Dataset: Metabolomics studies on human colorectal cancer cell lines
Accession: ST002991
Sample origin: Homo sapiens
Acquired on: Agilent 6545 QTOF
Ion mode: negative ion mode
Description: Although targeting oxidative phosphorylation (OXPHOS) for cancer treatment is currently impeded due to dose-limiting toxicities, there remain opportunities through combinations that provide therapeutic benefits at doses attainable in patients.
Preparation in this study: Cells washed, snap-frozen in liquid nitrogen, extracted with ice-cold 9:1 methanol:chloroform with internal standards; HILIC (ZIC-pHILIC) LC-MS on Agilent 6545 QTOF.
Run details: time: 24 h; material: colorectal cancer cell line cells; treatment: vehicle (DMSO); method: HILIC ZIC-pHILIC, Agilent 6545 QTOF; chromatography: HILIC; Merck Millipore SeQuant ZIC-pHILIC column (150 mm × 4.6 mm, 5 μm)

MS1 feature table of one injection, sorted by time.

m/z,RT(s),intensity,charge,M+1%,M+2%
234.940,1414,3.6e3,-,-,-
435.105,1414,2.4e3,-,-,-
174.971,1415,8.1e3,-,-,-
223.170,1416,2.9e3,-,-,-
257.925,1417,3.1e3,-,-,-
336.919,1417,2.1e3,-,-,-
120.053,1418,5.0e3,-,-,-
252.014,1419,2.1e3,-,-,-
258.940,1420,4.7e3,-,-,-
197.975,1420,2.0e3,-,-,-
352.097,1422,4.1e3,-,-,-
178.910,1423,2.1e3,-,-,-
394.998,1424,2.0e3,-,-,-
118.928,1425,3.2e3,-,-,-
828.988,1425,2.6e3,-,-,-
204.934,1425,2.2e3,-,-,-
234.925,1426,5.8e3,-,-,-
310.922,1429,3.5e3,-,-,-
234.922,1430,5.0e3,-,-,-
313.951,1430,3.0e3,-,-,-
78.977,1431,3.0e3,-,-,-
326.030,1432,2.7e3,-,-,-
418.097,1432,2.3e3,-,-,-
435.106,1432,2.1e3,-,-,-
352.859,1434,3.2e3,-,-,-
293.911,1434,2.1e3,-,-,-
351.861,1436,3.5e3,-,-,-
238.996,1436,2.0e3,-,-,-
202.943,1438,2.2e3,-,-,-
122.983,1439,3.0e3,-,-,-
130.993,1439,2.3e3,-,-,-
178.910,1440,3.3e3,-,-,-
310.875,1440,2.1e3,-,-,-
189.032,1441,2.1e3,-,-,-
114.947,1443,4.1e3,-,-,-
114.934,1443,7.9e3,-,-,-
274.900,1443,5.2e3,-,-,-
118.929,1443,4.8e3,-,-,-
192.927,1445,8.8e3,-,-,-
391.907,1445,2.4e3,-,-,-
270.908,1445,2.3e3,-,-,-
117.942,1446,7.6e3,-,-,-
78.978,1447,2.7e3,-,-,-
350.881,1448,6.2e3,-,-,-
428.838,1449,3.1e3,-,-,-
1037.927,1449,4.1e3,-,-,-
197.905,1449,2.9e3,-,-,-
603.987,1449,2.2e3,-,-,-
96.978,1450,8.8e3,-,-,-
174.901,1450,3.5e3,-,-,-
96.990,1451,4.7e3,-,-,-
174.971,1451,6.2e3,-,-,-
159.892,1453,7.9e3,-,-,-
270.888,1453,5.3e3,-,-,-
1115.904,1453,4.6e3,-,-,-
159.908,1453,4.4e3,-,-,-
100.933,1454,3.9e3,-,-,-
274.881,1455,8.8e3,-,-,-
274.900,1455,5.2e3,-,-,-
258.940,1457,4.4e3,-,-,-
178.894,1457,3.5e3,-,-,-
131.083,1457,2.8e3,-,-,-
97.932,1457,2.4e3,-,-,-
156.960,1459,3.4e3,-,-,-
156.945,1459,5.4e3,-,-,-
274.884,1460,9.4e3,-,-,-
1116.905,1461,2.6e3,-,-,-
120.053,1461,4.7e3,-,-,-
198.970,1462,6.6e3,-,-,-
177.912,1462,3.6e3,-,-,-
234.941,1462,2.6e3,-,-,-
294.899,1462,2.3e3,-,-,-
156.948,1463,5.6e3,-,-,-
418.098,1463,2.2e3,1,33,-
273.903,1466,6.5e3,-,-,-
189.030,1466,2.1e3,-,-,-
120.053,1468,4.4e3,-,-,-
270.908,1469,2.0e3,-,-,-
302.928,1470,2.3e3,-,-,-
96.991,1472,3.9e3,-,-,-
313.951,1472,2.3e3,-,-,-
985.036,1474,2.2e3,-,-,-
258.940,1474,4.0e3,-,-,-
292.898,1476,5.7e3,-,-,-
112.951,1476,2.7e3,-,-,-
234.922,1476,2.2e3,-,-,-
86.011,1477,2.2e3,-,-,-
562.882,1478,2.1e3,-,-,-
435.106,1479,6.8e3,-,-,-
112.937,1479,5.2e3,-,-,-
178.905,1481,2.2e3,-,-,-
156.960,1481,2.1e3,-,-,-
258.940,1482,3.5e3,-,-,-
233.924,1482,2.1e3,-,-,-
466.892,1483,2.3e3,-,-,-
257.924,1483,2.1e3,-,-,-
352.097,1483,2.1e3,-,-,-
197.959,1484,3.3e3,-,-,-
118.931,1486,2.2e3,-,-,-
418.098,1487,2.4e3,-,-,-
376.858,1487,2.1e3,-,-,-
86.011,1488,2.1e3,-,-,-
174.959,1490,3.4e3,-,-,-
373.082,1490,2.1e3,-,-,-
118.929,1491,2.6e3,-,-,-
329.092,1491,2.2e3,-,-,-
241.964,1492,2.7e3,-,-,-
330.925,1493,2.4e3,-,-,-
436.107,1493,3.0e3,-,-,-
242.979,1493,2.6e3,-,-,-
249.993,1494,1.0e4,-,-,-
426.077,1494,2.2e3,2,62,-
418.098,1495,2.6e3,-,-,-
178.906,1495,2.0e3,-,-,-
189.032,1495,2.6e3,-,-,-
314.889,1495,2.3e3,-,-,-
435.106,1496,1.0e4,-,-,-
232.942,1496,4.6e3,-,-,-
344.062,1496,2.3e3,-,-,-
232.925,1497,7.8e3,-,-,-
197.964,1497,2.5e3,-,-,-
120.972,1498,4.8e3,-,-,-
330.925,1503,2.7e3,-,-,-
232.930,1504,6.3e3,-,-,-
198.959,1505,9.3e3,-,-,-
120.053,1505,4.0e3,-,-,-
174.956,1505,3.2e3,-,-,-
197.958,1505,3.0e3,-,-,-
485.902,1509,6.2e3,-,-,-
145.113,1509,3.7e3,-,-,-
196.904,1510,8.1e3,-,-,-
145.098,1510,6.5e3,-,-,-
196.921,1510,4.7e3,-,-,-
409.922,1510,2.3e3,-,-,-
233.039,1510,2.1e3,-,-,-
177.900,1511,3.0e3,-,-,-
198.960,1512,9.9e3,-,-,-
78.978,1512,2.3e3,-,-,-
603.987,1512,2.1e3,-,-,-
233.020,1513,3.4e3,-,-,-
242.978,1514,2.1e3,-,-,-
197.965,1516,2.4e3,-,-,-
432.896,1516,2.1e3,-,-,-
436.109,1516,3.0e3,-,-,-
314.886,1517,2.9e3,-,-,-
120.988,1518,4.4e3,-,-,-
258.941,1518,3.4e3,-,-,-
417.095,1519,7.3e3,-,-,-
249.994,1520,6.7e3,-,-,-
310.934,1520,2.8e3,-,-,-
466.891,1521,4.3e3,-,-,-
197.958,1521,3.0e3,-,-,-
390.893,1522,3.4e3,-,-,-
432.900,1522,2.1e3,-,-,-
173.973,1522,2.3e3,-,-,-
510.901,1523,2.5e3,-,-,-
174.956,1524,2.5e3,-,-,-
156.945,1524,2.2e3,-,-,-
389.914,1524,2.1e3,-,-,-
426.078,1526,2.3e3,-,-,-
326.030,1528,2.9e3,-,-,-
208.042,1531,2.2e3,-,-,-
487.901,1533,2.1e3,-,-,-
417.095,1534,6.7e3,-,-,-
466.891,1535,4.7e3,1,39,-
563.882,1535,2.9e3,-,-,-
330.923,1535,4.0e3,-,-,-
242.979,1535,2.1e3,-,-,-
250.947,1536,6.4e3,-,-,-
588.879,1536,3.3e3,-,-,-
250.966,1536,2.9e3,-,-,-
258.940,1537,4.0e3,-,-,-
120.054,1537,4.3e3,-,-,-
409.923,1540,3.2e3,-,-,-
329.945,1540,2.3e3,-,-,-
198.954,1541,1.0e4,-,-,-
198.967,1541,8.0e3,-,-,-
197.964,1542,2.6e3,-,-,-
467.871,1543,2.5e3,-,-,-
232.925,1544,6.4e3,-,-,-
436.109,1544,3.5e3,-,-,-
189.032,1544,2.7e3,-,-,-
252.034,1545,9.8e3,-,-,-
273.904,1545,2.5e3,-,-,-
326.032,1545,2.3e3,-,-,-
603.986,1546,2.5e3,-,-,-
544.871,1546,2.2e3,1,28,-
310.934,1549,3.3e3,1,23,-
191.019,1549,9.9e3,-,-,-
302.929,1549,2.1e3,-,-,-
197.974,1549,2.1e3,-,-,-
174.957,1551,2.8e3,-,-,-
197.959,1553,3.2e3,-,-,-
409.922,1553,3.4e3,-,-,-
198.954,1555,1.0e4,-,-,-
198.968,1555,7.1e3,-,-,-
329.945,1555,2.1e3,-,-,-
197.964,1557,2.9e3,-,-,-
111.009,1558,2.1e3,-,-,-
96.991,1559,3.4e3,-,-,-
509.878,1559,2.5e3,-,-,-
196.921,1560,2.8e3,-,-,-
242.979,1560,2.3e3,-,-,-
198.960,1560,1.0e4,-,-,-
329.924,1560,4.4e3,-,-,-
436.109,1560,4.1e3,-,-,-
191.036,1561,5.0e3,-,-,-
432.896,1561,2.3e3,-,-,-
174.960,1562,2.5e3,-,-,-
196.907,1564,3.5e3,-,-,-
96.960,1565,7.3e3,-,-,-
544.868,1565,2.2e3,-,-,-
389.914,1569,2.9e3,-,-,-
156.944,1569,2.1e3,-,-,-
155.962,1569,2.0e3,-,-,-
466.892,1570,6.3e3,-,-,-
165.018,1572,3.9e3,-,-,-
487.903,1572,2.3e3,-,-,-
173.104,1573,5.8e3,-,-,-
173.120,1573,3.1e3,-,-,-
411.111,1574,3.2e3,-,-,-
344.062,1574,2.9e3,-,-,-
603.985,1574,2.3e3,-,-,-
329.945,1574,2.3e3,-,-,-
326.030,1577,2.7e3,-,-,-
250.966,1577,2.6e3,-,-,-
467.892,1578,2.1e3,-,-,-
434.122,1578,2.1e3,-,-,-
544.870,1578,2.6e3,-,-,-
335.039,1578,2.4e3,-,-,-
268.009,1578,2.4e3,-,-,-
417.095,1579,7.6e3,1,30,-
198.968,1579,7.5e3,-,-,-
510.900,1579,4.0e3,-,-,-
510.875,1580,8.4e3,-,-,-
120.053,1580,4.4e3,-,-,-
640.860,1581,3.0e3,-,-,-
258.940,1582,3.9e3,-,-,-
511.875,1583,2.9e3,-,-,-
666.855,1584,2.5e3,-,-,-
590.851,1585,3.8e3,-,-,-
273.887,1585,2.2e3,-,-,-
436.109,1586,3.6e3,-,-,-
274.912,1586,3.3e3,-,-,-
389.914,1586,3.0e3,-,-,-
488.876,1586,2.8e3,-,-,-
492.862,1586,2.6e3,-,-,-
329.944,1587,2.2e3,-,-,-
451.077,1587,2.1e3,-,-,-
252.998,1587,5.4e3,-,-,-
587.855,1587,3.2e3,-,-,-
589.878,1587,2.2e3,-,-,-
330.943,1589,2.2e3,-,-,-
189.047,1589,2.1e3,-,-,-
426.078,1589,3.0e3,-,-,-
198.954,1591,9.4e3,-,-,-
198.968,1591,7.1e3,-,-,-
667.828,1593,2.4e3,-,-,-
512.873,1593,2.4e3,-,-,-
570.841,1595,3.7e3,-,-,-
121.029,1595,3.2e3,-,-,-
174.959,1595,2.8e3,-,-,-
156.946,1595,2.1e3,-,-,-
233.039,1597,2.1e3,-,-,-
208.025,1597,5.1e3,-,-,-
242.979,1597,2.3e3,-,-,-
196.907,1598,2.4e3,-,-,-
434.122,1598,2.2e3,-,-,-
165.037,1599,2.7e3,-,-,-
78.978,1599,2.2e3,-,-,-
195.922,1599,2.1e3,-,-,-
336.919,1600,2.9e3,-,-,-
198.969,1601,7.9e3,-,-,-
466.892,1602,7.1e3,1,30,-
589.852,1602,4.7e3,-,-,-
411.112,1603,4.5e3,-,-,-
390.910,1605,3.1e3,-,-,-
196.906,1605,2.4e3,-,-,-
389.891,1607,6.6e3,-,-,-
197.958,1607,3.5e3,-,-,-
418.099,1607,2.2e3,-,-,-
389.914,1608,2.9e3,-,-,-
189.046,1608,2.1e3,-,-,-
174.959,1609,2.6e3,-,-,-
396.868,1609,2.1e3,-,-,-
352.870,1610,2.1e3,-,-,-
174.956,1610,3.5e3,-,-,-
272.902,1612,2.9e3,-,-,-
418.098,1612,2.5e3,-,-,-
565.853,1612,2.4e3,-,-,-
409.901,1613,8.0e3,-,-,-
121.043,1613,2.2e3,-,-,-
390.911,1615,2.1e3,-,-,-
411.111,1616,5.9e3,-,-,-
189.046,1617,2.1e3,-,-,-
238.146,1618,2.7e3,-,-,-
242.979,1618,2.3e3,-,-,-
589.878,1618,2.1e3,-,-,-
198.958,1618,1.0e4,-,-,-
426.079,1618,3.6e3,-,-,-
329.926,1618,2.9e3,-,-,-
410.900,1619,4.2e3,-,-,-
274.912,1619,3.5e3,-,-,-
174.959,1619,3.2e3,-,-,-
437.088,1619,2.4e3,-,-,-
249.995,1620,3.5e3,-,-,-
197.963,1620,2.5e3,-,-,-
164.051,1622,4.0e3,-,-,-
389.913,1622,2.9e3,-,-,-
413.100,1622,2.3e3,-,-,-
196.904,1622,2.1e3,-,-,-
566.850,1623,2.1e3,-,-,-
417.095,1624,7.8e3,-,-,-
409.923,1624,4.2e3,-,-,-
544.870,1624,3.3e3,-,-,-
326.031,1624,3.3e3,-,-,-
208.042,1624,3.0e3,-,-,-
648.818,1626,2.9e3,1,52,-
545.844,1627,2.4e3,-,-,-
196.910,1627,2.2e3,-,-,-
293.901,1627,2.0e3,-,-,-
238.127,1629,5.0e3,-,-,-
273.884,1629,2.1e3,-,-,-
666.829,1631,5.1e3,-,-,-
344.062,1631,3.2e3,-,-,-
272.902,1631,3.2e3,-,-,-
274.912,1631,3.2e3,-,-,-
329.924,1631,3.1e3,-,-,-
418.099,1631,2.6e3,-,-,-
96.990,1632,3.5e3,-,-,-
487.901,1632,2.8e3,-,-,-
326.036,1633,3.0e3,-,-,-
78.974,1633,2.2e3,-,-,-
468.867,1633,3.9e3,-,-,-
487.878,1635,5.8e3,-,-,-
389.915,1636,2.9e3,-,-,-
565.854,1636,2.9e3,-,-,-
390.890,1637,5.4e3,-,-,-
641.832,1637,3.1e3,-,-,-
197.958,1639,3.6e3,-,-,-
197.974,1639,2.3e3,-,-,-
196.909,1639,2.0e3,-,-,-
426.075,1640,3.2e3,-,-,-
344.062,1640,2.7e3,-,-,-
467.891,1641,2.2e3,-,-,-
196.904,1641,3.4e3,-,-,-
436.109,1642,4.8e3,-,-,-
250.969,1642,2.1e3,-,-,-
326.032,1643,3.4e3,-,-,-
390.912,1643,2.6e3,-,-,-
174.956,1643,4.8e3,-,-,-
234.923,1643,2.6e3,-,-,-
335.038,1644,2.4e3,-,-,-
417.095,1645,9.0e3,-,-,-
164.035,1645,7.5e3,-,-,-
389.913,1645,3.1e3,-,-,-
344.041,1646,5.5e3,1,35,-
640.859,1646,3.9e3,1,55,-
249.994,1646,3.1e3,-,-,-
563.856,1647,9.4e3,-,-,-
251.030,1647,2.9e3,-,-,-
426.076,1647,3.5e3,-,-,-
344.062,1647,2.9e3,-,-,-
391.093,1648,2.5e3,-,-,-
334.547,1648,2.0e3,-,-,-
326.035,1649,3.0e3,-,-,-
564.855,1649,8.8e3,-,-,-
306.097,1649,2.3e3,-,-,-
293.898,1649,2.2e3,-,-,-
544.845,1650,5.9e3,-,-,-
272.901,1650,3.0e3,-,-,-
467.867,1651,4.7e3,-,-,-
396.864,1651,4.1e3,-,-,-
622.822,1651,2.5e3,-,-,-
418.098,1651,2.4e3,-,-,-
342.024,1651,2.3e3,-,-,-
390.912,1652,2.5e3,-,-,-
640.832,1652,7.7e3,-,-,-
174.971,1652,3.3e3,-,-,-
718.809,1652,2.1e3,-,-,-
196.911,1652,2.1e3,-,-,-
224.020,1652,2.1e3,-,-,-
410.900,1653,4.0e3,-,-,-
257.925,1653,2.7e3,-,-,-
334.859,1653,2.2e3,-,-,-
642.830,1654,2.8e3,-,-,-
326.031,1654,2.7e3,-,-,-
234.922,1654,2.9e3,-,-,-
189.047,1655,2.1e3,-,-,-
434.098,1656,5.9e3,-,-,-
347.102,1656,3.1e3,-,-,-
436.087,1656,9.6e3,-,-,-
352.868,1657,2.6e3,-,-,-
293.894,1657,2.3e3,-,-,-
272.903,1659,3.0e3,-,-,-
240.160,1660,3.5e3,1,22,-
335.041,1661,3.0e3,-,-,-
418.098,1662,2.4e3,-,-,-
196.904,1662,2.7e3,-,-,-
238.146,1663,3.9e3,-,-,-
